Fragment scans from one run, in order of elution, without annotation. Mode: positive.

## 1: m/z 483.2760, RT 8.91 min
BEGIN PEAKS
189.023 9;
212.116 4;
215.118 4;
226.222 4;
231.185 4;
290.165 4;
295.171 6;
295.184 4;
296.180 5;
296.256 8;
306.145 4;
312.946 5;
317.163 5;
345.297 8;
361.136 100;
387.260 5;
412.181 4;
416.291 4
END PEAKS

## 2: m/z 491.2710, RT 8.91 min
BEGIN PEAKS
121.100 15;
125.123 15;
137.061 15;
173.101 19;
177.124 17;
247.170 13;
291.148 15;
297.162 25;
301.157 17;
303.202 28;
305.197 18;
321.114 15;
415.161 29;
429.220 15;
447.287 17;
451.192 19;
451.252 38;
491.266 100
END PEAKS

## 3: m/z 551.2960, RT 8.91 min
BEGIN PEAKS
112.112 64;
136.080 76;
157.049 64;
208.090 62;
210.996 55;
216.133 79;
240.904 76;
253.245 57;
266.144 71;
365.067 76;
394.181 52;
406.729 62;
452.717 60;
490.238 97;
491.294 83;
516.347 52;
533.154 100;
533.402 83
END PEAKS

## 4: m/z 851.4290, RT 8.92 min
BEGIN PEAKS
346.256 5;
357.163 4;
394.202 4;
513.245 5;
623.368 7;
653.781 6;
693.973 5;
699.925 4;
713.661 12;
724.681 4;
764.233 7;
797.086 5;
806.365 4;
808.429 4;
813.967 4;
833.412 4;
836.123 7;
851.424 100
END PEAKS

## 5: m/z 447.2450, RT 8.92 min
BEGIN PEAKS
105.070 22;
145.107 30;
155.142 19;
215.156 20;
245.160 30;
258.161 19;
263.133 21;
269.197 19;
281.095 27;
322.108 19;
347.191 20;
348.187 26;
365.060 32;
366.198 24;
388.273 21;
403.296 24;
411.241 32;
447.241 100
END PEAKS

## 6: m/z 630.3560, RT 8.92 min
BEGIN PEAKS
112.891 27;
117.095 18;
139.129 24;
140.075 22;
276.172 22;
305.144 45;
307.227 36;
362.193 32;
367.152 20;
432.332 22;
436.204 21;
444.311 24;
461.223 24;
473.127 55;
528.363 24;
566.559 35;
589.366 22;
630.361 100
END PEAKS

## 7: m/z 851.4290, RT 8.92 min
BEGIN PEAKS
200.198 6;
304.130 6;
327.677 8;
385.124 7;
476.264 7;
482.220 7;
529.287 6;
664.251 7;
674.773 7;
716.301 8;
737.353 6;
740.844 6;
748.361 8;
759.337 14;
797.053 7;
820.832 22;
833.443 7;
851.435 100
END PEAKS

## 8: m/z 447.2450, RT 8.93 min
BEGIN PEAKS
119.088 48;
135.120 70;
169.106 39;
170.022 45;
255.175 55;
261.149 100;
263.176 98;
286.259 66;
300.167 41;
301.214 41;
321.203 52;
333.653 41;
366.121 44;
383.311 73;
406.107 45;
407.323 94;
415.663 97;
429.253 45
END PEAKS

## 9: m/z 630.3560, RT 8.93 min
BEGIN PEAKS
79.060 100;
86.074 44;
109.107 57;
133.090 90;
135.085 40;
195.142 51;
296.146 38;
299.142 50;
327.092 40;
344.137 56;
373.176 59;
380.230 40;
421.292 50;
510.574 79;
536.765 41;
541.222 79;
591.069 40;
610.284 63
END PEAKS

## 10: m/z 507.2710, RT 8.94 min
BEGIN PEAKS
151.086 59;
274.232 91;
291.157 100;
306.175 59;
307.211 96;
320.162 80;
323.182 55;
332.875 74;
341.183 64;
365.197 67;
425.239 77;
443.307 72;
461.242 59;
462.336 58;
467.225 64;
489.356 71;
490.277 90;
490.304 65
END PEAKS

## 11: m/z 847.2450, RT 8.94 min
BEGIN PEAKS
121.038 1;
201.098 2;
404.101 3;
435.126 1;
439.238 2;
470.355 1;
500.719 1;
577.307 1;
602.393 1;
604.630 2;
625.090 1;
641.170 4;
648.196 1;
749.788 1;
766.997 2;
781.483 3;
801.055 2;
847.246 100
END PEAKS

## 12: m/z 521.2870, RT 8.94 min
BEGIN PEAKS
87.049 39;
123.123 43;
139.122 100;
157.108 74;
175.070 84;
185.085 66;
191.022 63;
211.123 45;
217.044 53;
315.221 67;
324.188 54;
431.349 42;
459.274 58;
473.816 43;
475.239 41;
480.222 89;
481.292 54;
503.335 58
END PEAKS

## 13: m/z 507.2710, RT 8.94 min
BEGIN PEAKS
89.064 28;
191.146 39;
237.163 55;
292.165 54;
306.176 34;
334.185 44;
341.185 44;
351.184 29;
352.191 100;
355.022 28;
355.174 27;
360.115 45;
377.222 33;
384.209 37;
405.262 51;
463.297 46;
466.252 28;
467.401 37
END PEAKS

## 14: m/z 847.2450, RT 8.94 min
BEGIN PEAKS
171.072 4;
200.993 2;
231.166 3;
435.127 2;
472.185 2;
489.099 2;
572.109 2;
596.410 3;
637.512 2;
642.164 4;
656.532 2;
668.202 2;
701.323 3;
750.472 2;
798.594 2;
800.144 2;
837.920 4;
847.241 100
END PEAKS

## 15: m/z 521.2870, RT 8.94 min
BEGIN PEAKS
103.050 61;
110.080 33;
133.096 36;
142.939 46;
175.039 47;
178.097 34;
211.110 43;
222.089 39;
278.251 37;
321.149 34;
368.174 42;
373.250 42;
386.292 37;
448.367 43;
459.343 100;
481.292 44;
504.253 46;
504.333 32
END PEAKS

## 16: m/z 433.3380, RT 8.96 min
BEGIN PEAKS
205.159 19;
205.170 8;
215.143 5;
233.155 72;
243.133 3;
254.114 3;
261.155 9;
265.183 60;
269.230 3;
293.176 100;
297.208 22;
307.203 3;
325.209 14;
346.283 3;
357.205 4;
357.221 4;
400.254 3;
420.741 3
END PEAKS

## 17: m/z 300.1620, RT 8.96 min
BEGIN PEAKS
129.072 23;
157.107 33;
169.071 29;
177.089 23;
183.126 25;
185.098 23;
191.080 44;
212.115 34;
212.126 31;
213.124 36;
214.130 64;
214.141 32;
215.138 34;
218.995 22;
242.167 38;
255.211 34;
270.228 39;
282.197 100
END PEAKS

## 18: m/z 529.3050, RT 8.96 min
BEGIN PEAKS
120.965 22;
176.124 24;
208.144 15;
229.155 11;
230.133 25;
247.102 10;
249.100 10;
261.086 16;
299.090 12;
341.205 10;
399.191 42;
400.206 19;
417.201 100;
418.198 15;
427.175 20;
483.328 13;
497.278 11;
512.280 22
END PEAKS

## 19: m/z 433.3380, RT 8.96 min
BEGIN PEAKS
135.123 5;
205.159 41;
215.146 13;
233.152 100;
237.184 7;
247.167 8;
261.154 24;
261.164 6;
265.183 76;
275.164 6;
293.171 90;
293.185 84;
297.209 51;
301.710 4;
325.205 9;
351.302 6;
357.234 11;
385.223 6
END PEAKS

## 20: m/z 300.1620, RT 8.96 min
BEGIN PEAKS
77.045 9;
134.094 11;
143.089 9;
173.104 14;
199.141 11;
211.116 15;
212.112 26;
213.135 19;
214.132 21;
214.140 21;
219.000 14;
223.118 16;
226.128 19;
241.166 9;
267.175 12;
282.191 100;
282.204 41;
298.254 13
END PEAKS

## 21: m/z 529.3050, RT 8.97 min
BEGIN PEAKS
199.149 9;
230.090 11;
233.087 12;
247.099 10;
256.068 11;
263.122 10;
296.191 13;
319.229 19;
396.347 16;
399.218 15;
417.203 100;
418.206 10;
433.305 10;
489.212 9;
489.301 10;
492.906 10;
507.292 17;
511.325 20
END PEAKS

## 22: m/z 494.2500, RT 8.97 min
BEGIN PEAKS
142.055 3;
168.140 6;
190.118 4;
190.127 2;
217.163 2;
260.974 2;
271.091 4;
281.137 2;
325.214 3;
327.140 100;
328.152 26;
331.117 3;
378.192 3;
392.254 4;
393.237 6;
426.269 4;
434.122 3;
494.253 9
END PEAKS

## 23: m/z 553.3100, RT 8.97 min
BEGIN PEAKS
100.115 26;
139.099 30;
163.041 18;
196.008 22;
219.163 20;
260.085 18;
282.252 29;
289.114 18;
293.195 44;
303.672 40;
337.146 18;
421.154 20;
425.344 18;
504.336 20;
513.290 100;
518.405 19;
536.341 31;
536.369 59
END PEAKS

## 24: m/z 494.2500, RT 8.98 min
BEGIN PEAKS
81.077 5;
168.131 7;
168.142 8;
261.120 4;
298.162 6;
327.141 100;
328.138 6;
328.160 4;
365.294 5;
412.130 7;
417.278 8;
432.368 6;
435.266 5;
440.334 5;
448.244 6;
451.299 5;
453.291 7;
494.246 13
END PEAKS

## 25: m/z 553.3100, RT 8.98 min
BEGIN PEAKS
226.092 31;
227.186 52;
228.141 19;
235.180 60;
239.147 23;
370.270 19;
410.874 20;
421.300 26;
433.366 28;
437.274 55;
466.232 20;
490.314 28;
494.292 22;
506.265 22;
513.290 100;
519.281 26;
521.250 36;
537.269 22
END PEAKS

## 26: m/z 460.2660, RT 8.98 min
BEGIN PEAKS
219.165 40;
224.086 35;
240.197 56;
245.118 35;
272.100 77;
283.215 35;
293.170 65;
333.219 57;
333.248 40;
337.122 47;
343.278 61;
359.136 35;
402.870 53;
420.182 40;
425.311 39;
430.248 52;
442.238 40;
442.676 100
END PEAKS

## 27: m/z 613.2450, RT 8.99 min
BEGIN PEAKS
126.011 12;
210.118 13;
226.063 100;
229.087 11;
243.118 13;
311.249 12;
327.144 15;
333.151 11;
334.014 16;
343.211 16;
425.254 11;
449.278 11;
487.339 11;
511.763 11;
552.336 15;
553.414 17;
586.643 26;
613.237 18
END PEAKS

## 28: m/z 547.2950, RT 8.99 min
BEGIN PEAKS
177.113 62;
189.125 38;
251.169 44;
270.157 47;
295.158 42;
303.267 42;
310.200 37;
373.198 46;
397.234 39;
419.197 100;
439.168 37;
457.294 42;
462.231 54;
498.359 34;
503.289 51;
506.145 35;
506.263 79;
530.329 85
END PEAKS

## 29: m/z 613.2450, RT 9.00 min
BEGIN PEAKS
149.095 31;
158.059 32;
166.095 58;
226.069 100;
285.182 35;
342.252 68;
361.243 34;
391.267 38;
400.211 37;
413.188 89;
431.121 42;
495.196 37;
497.258 33;
545.346 36;
557.307 58;
575.302 51;
577.331 64;
613.241 78
END PEAKS

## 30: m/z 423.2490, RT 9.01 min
BEGIN PEAKS
148.088 2;
149.145 2;
157.111 2;
159.117 2;
193.096 2;
197.004 3;
215.024 3;
225.074 5;
249.161 2;
271.078 100;
277.191 2;
342.171 2;
381.186 2;
383.174 1;
383.203 77;
383.217 28;
390.778 1;
423.254 12
END PEAKS

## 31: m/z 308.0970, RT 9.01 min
BEGIN PEAKS
98.980 40;
98.986 100;
121.062 12;
121.067 33;
135.053 10;
161.061 41;
172.074 15;
196.123 13;
203.177 13;
221.125 12;
235.115 11;
249.127 20;
264.100 23;
273.162 14;
276.101 18;
280.133 12;
293.100 17;
293.222 14
END PEAKS

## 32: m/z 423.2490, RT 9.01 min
BEGIN PEAKS
110.112 2;
123.119 2;
141.097 2;
169.102 2;
171.111 2;
183.044 2;
199.111 2;
225.071 10;
271.059 2;
271.081 100;
272.076 2;
273.165 2;
313.147 2;
339.236 2;
377.146 2;
383.205 80;
384.210 2;
405.256 3
END PEAKS

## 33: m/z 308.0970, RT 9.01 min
BEGIN PEAKS
85.108 4;
93.074 6;
98.985 100;
105.075 5;
107.050 4;
133.064 5;
135.043 6;
145.064 5;
147.122 5;
161.058 5;
161.067 7;
191.133 4;
219.084 4;
234.094 7;
265.105 9;
280.130 7;
292.096 9;
293.111 7
END PEAKS

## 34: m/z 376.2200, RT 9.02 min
BEGIN PEAKS
151.128 6;
164.067 5;
164.115 4;
166.096 7;
175.120 4;
178.055 9;
179.114 5;
246.156 4;
249.059 20;
269.203 6;
294.834 5;
305.159 4;
317.208 4;
330.245 100;
331.248 23;
332.259 39;
333.265 11;
359.313 4
END PEAKS

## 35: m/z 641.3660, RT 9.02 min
BEGIN PEAKS
191.068 39;
213.056 35;
215.973 51;
327.216 56;
327.230 39;
331.085 38;
375.184 37;
386.190 35;
388.201 73;
478.288 52;
481.335 99;
483.972 100;
512.245 51;
519.328 48;
549.099 39;
579.356 52;
587.390 47;
632.371 38
END PEAKS

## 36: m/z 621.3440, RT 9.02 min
BEGIN PEAKS
109.102 9;
153.067 10;
167.103 9;
175.073 11;
213.110 9;
258.149 9;
327.152 15;
374.230 13;
386.124 9;
414.255 10;
415.195 11;
438.812 10;
452.936 9;
474.369 10;
491.247 9;
517.301 13;
521.240 15;
621.342 100
END PEAKS

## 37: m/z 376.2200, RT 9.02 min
BEGIN PEAKS
121.107 6;
166.964 9;
193.005 10;
211.105 7;
249.055 30;
249.069 10;
250.075 7;
305.138 7;
305.151 20;
305.165 8;
306.150 10;
330.242 100;
331.247 15;
332.246 8;
332.257 23;
332.277 8;
333.264 10;
335.155 12
END PEAKS

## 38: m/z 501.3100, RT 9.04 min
BEGIN PEAKS
155.127 2;
206.047 100;
207.041 2;
207.056 3;
213.127 2;
296.298 78;
297.288 2;
297.304 7;
331.228 2;
341.351 2;
341.363 2;
363.334 17;
363.346 9;
364.341 5;
379.116 2;
423.251 2;
443.339 2;
461.279 2
END PEAKS

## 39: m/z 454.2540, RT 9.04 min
BEGIN PEAKS
133.106 92;
147.124 38;
187.155 38;
203.112 49;
213.069 41;
228.101 41;
275.139 69;
297.127 39;
297.303 39;
316.270 89;
326.207 39;
331.115 45;
334.010 92;
355.200 45;
410.311 96;
414.205 39;
436.326 51;
454.256 100
END PEAKS

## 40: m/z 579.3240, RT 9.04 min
BEGIN PEAKS
100.112 36;
171.087 31;
237.113 41;
256.264 29;
258.164 71;
289.158 100;
297.251 68;
327.155 62;
393.224 50;
416.247 33;
468.299 32;
471.165 34;
478.795 47;
478.966 67;
481.193 36;
484.445 43;
541.277 39;
571.906 38
END PEAKS

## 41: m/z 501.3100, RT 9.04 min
BEGIN PEAKS
84.081 2;
206.046 100;
207.050 4;
207.066 2;
208.046 1;
281.058 1;
296.295 81;
297.293 5;
297.306 8;
299.297 1;
305.162 2;
318.225 2;
322.400 1;
341.352 2;
363.336 33;
364.340 3;
460.283 2;
483.306 2
END PEAKS

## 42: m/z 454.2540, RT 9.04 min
BEGIN PEAKS
121.098 46;
149.103 63;
185.145 43;
205.146 69;
237.191 49;
244.222 43;
260.074 51;
283.171 43;
295.196 60;
301.209 75;
314.252 45;
322.205 72;
325.254 49;
328.173 95;
412.185 100;
419.284 88;
434.262 52;
454.257 72
END PEAKS

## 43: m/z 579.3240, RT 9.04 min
BEGIN PEAKS
121.107 78;
137.057 43;
173.141 46;
216.860 57;
238.099 54;
244.159 52;
256.174 78;
288.205 46;
315.223 59;
316.116 48;
377.123 48;
476.894 68;
492.243 68;
515.344 59;
539.167 51;
539.266 100;
561.284 75;
561.334 48
END PEAKS

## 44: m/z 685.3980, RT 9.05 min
BEGIN PEAKS
263.136 75;
284.117 82;
313.122 38;
363.176 40;
367.151 53;
555.381 43;
561.500 100;
574.164 38;
588.625 56;
591.358 65;
602.707 74;
606.335 54;
615.397 47;
622.462 38;
632.716 62;
639.330 62;
645.291 81;
667.369 41
END PEAKS

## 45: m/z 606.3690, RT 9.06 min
BEGIN PEAKS
115.059 50;
127.080 20;
172.031 15;
231.099 40;
285.140 15;
304.162 18;
307.125 25;
350.179 27;
351.162 17;
363.677 16;
406.227 20;
486.761 18;
552.390 25;
565.302 22;
566.233 16;
589.385 20;
596.369 43;
606.374 100
END PEAKS

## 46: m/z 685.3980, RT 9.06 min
BEGIN PEAKS
227.115 41;
239.116 28;
271.156 34;
295.147 36;
326.226 40;
361.262 32;
383.136 34;
383.281 48;
403.106 41;
435.682 27;
503.272 44;
605.356 30;
638.355 56;
649.377 36;
650.414 28;
661.684 28;
667.871 29;
668.361 100
END PEAKS

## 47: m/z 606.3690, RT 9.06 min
BEGIN PEAKS
100.119 13;
133.108 17;
211.195 16;
239.096 22;
248.792 16;
259.052 12;
287.135 11;
291.098 31;
358.246 16;
416.126 12;
507.057 12;
520.255 13;
544.369 11;
558.003 11;
563.361 12;
576.389 19;
586.617 11;
606.374 100
END PEAKS

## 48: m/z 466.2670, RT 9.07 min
BEGIN PEAKS
107.093 5;
139.076 4;
165.163 5;
188.163 4;
209.132 4;
221.177 6;
233.231 7;
251.232 6;
281.107 7;
285.195 5;
325.092 4;
325.276 100;
326.282 20;
422.225 5;
422.243 6;
426.233 7;
426.271 9;
430.327 4
END PEAKS

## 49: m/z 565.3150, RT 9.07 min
BEGIN PEAKS
131.090 57;
163.088 45;
247.182 59;
253.074 43;
261.198 43;
273.264 45;
285.118 54;
295.167 50;
295.181 48;
312.276 45;
316.230 43;
337.191 100;
354.155 46;
428.337 43;
468.788 63;
472.398 79;
507.284 75;
529.319 48
END PEAKS

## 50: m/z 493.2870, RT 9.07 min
BEGIN PEAKS
135.122 18;
269.992 29;
273.168 26;
277.226 18;
284.196 31;
289.154 38;
317.213 16;
389.307 20;
412.127 100;
413.399 29;
422.661 20;
427.198 15;
430.296 16;
447.267 24;
453.250 36;
475.317 53;
476.238 18;
476.326 17
END PEAKS

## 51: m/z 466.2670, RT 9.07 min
BEGIN PEAKS
142.132 2;
250.227 3;
251.233 3;
264.322 4;
294.298 4;
295.272 3;
325.274 100;
325.291 17;
326.278 13;
353.171 3;
357.259 4;
383.173 4;
403.904 3;
404.223 3;
425.265 4;
426.158 4;
449.195 3;
449.399 3
END PEAKS

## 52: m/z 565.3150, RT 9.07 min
BEGIN PEAKS
177.117 8;
201.162 8;
247.165 8;
265.193 6;
295.192 6;
324.178 9;
361.030 24;
396.676 7;
401.109 6;
408.346 9;
438.855 8;
456.358 6;
479.267 7;
485.390 8;
488.346 6;
525.279 13;
526.275 7;
565.321 100
END PEAKS

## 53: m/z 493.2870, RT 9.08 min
BEGIN PEAKS
98.041 18;
185.132 14;
211.116 14;
220.069 14;
225.189 16;
237.085 12;
268.151 22;
271.149 13;
279.205 19;
295.139 11;
306.127 11;
407.018 14;
412.125 63;
431.313 23;
431.346 16;
451.288 16;
453.252 14;
493.286 100
END PEAKS

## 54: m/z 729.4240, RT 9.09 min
BEGIN PEAKS
215.163 33;
235.181 30;
296.743 29;
371.164 29;
407.804 53;
464.242 52;
531.714 100;
563.142 51;
581.118 39;
581.276 37;
596.290 35;
614.380 36;
635.338 33;
647.332 37;
648.952 31;
666.368 31;
677.511 45;
692.295 53
END PEAKS

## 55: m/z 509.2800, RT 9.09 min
BEGIN PEAKS
109.102 22;
128.072 30;
206.103 29;
245.141 13;
265.182 31;
271.205 24;
292.097 15;
292.115 12;
364.203 12;
379.192 13;
400.278 17;
446.375 16;
447.353 12;
449.203 17;
464.289 12;
468.194 21;
469.330 17;
509.280 100
END PEAKS

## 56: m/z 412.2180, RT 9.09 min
BEGIN PEAKS
121.075 40;
173.144 26;
189.057 25;
201.165 33;
205.121 41;
211.117 30;
214.171 25;
253.151 35;
295.256 24;
331.181 24;
355.092 31;
371.163 100;
371.176 34;
371.227 28;
372.176 36;
372.239 32;
377.198 32;
395.244 23
END PEAKS

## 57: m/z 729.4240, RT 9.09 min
BEGIN PEAKS
161.119 22;
265.176 68;
328.831 26;
337.230 26;
395.278 34;
415.256 26;
437.215 24;
495.258 35;
532.273 51;
532.399 25;
555.172 25;
567.276 31;
570.305 100;
603.464 89;
642.232 22;
666.377 23;
683.926 26;
723.310 33
END PEAKS

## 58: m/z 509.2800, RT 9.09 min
BEGIN PEAKS
114.093 51;
187.129 83;
219.095 48;
232.132 44;
238.127 54;
239.152 48;
263.175 54;
318.243 46;
385.283 48;
388.302 52;
394.847 71;
412.310 54;
427.290 44;
427.305 45;
449.198 100;
451.299 80;
462.249 48;
491.233 58
END PEAKS

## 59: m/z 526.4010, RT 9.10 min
BEGIN PEAKS
112.111 68;
119.086 58;
154.092 65;
213.099 66;
219.106 47;
229.068 66;
245.081 66;
289.163 58;
369.203 52;
381.164 43;
416.316 57;
430.315 57;
459.322 93;
465.229 65;
482.121 92;
485.278 76;
492.348 53;
493.765 100
END PEAKS

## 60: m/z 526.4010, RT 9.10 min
BEGIN PEAKS
234.200 34;
248.100 31;
256.162 39;
262.084 34;
316.192 37;
316.223 34;
334.202 46;
338.088 46;
357.146 43;
390.804 100;
416.310 51;
435.187 36;
445.745 91;
466.298 45;
467.279 62;
481.250 70;
483.312 66;
487.309 43
END PEAKS

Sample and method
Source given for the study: cover crops
Preparation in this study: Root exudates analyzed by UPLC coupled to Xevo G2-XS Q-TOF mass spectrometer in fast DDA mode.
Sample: material: root exudate
Title: CoverCrop RootExudates LCMS/MS DDA
MassIVE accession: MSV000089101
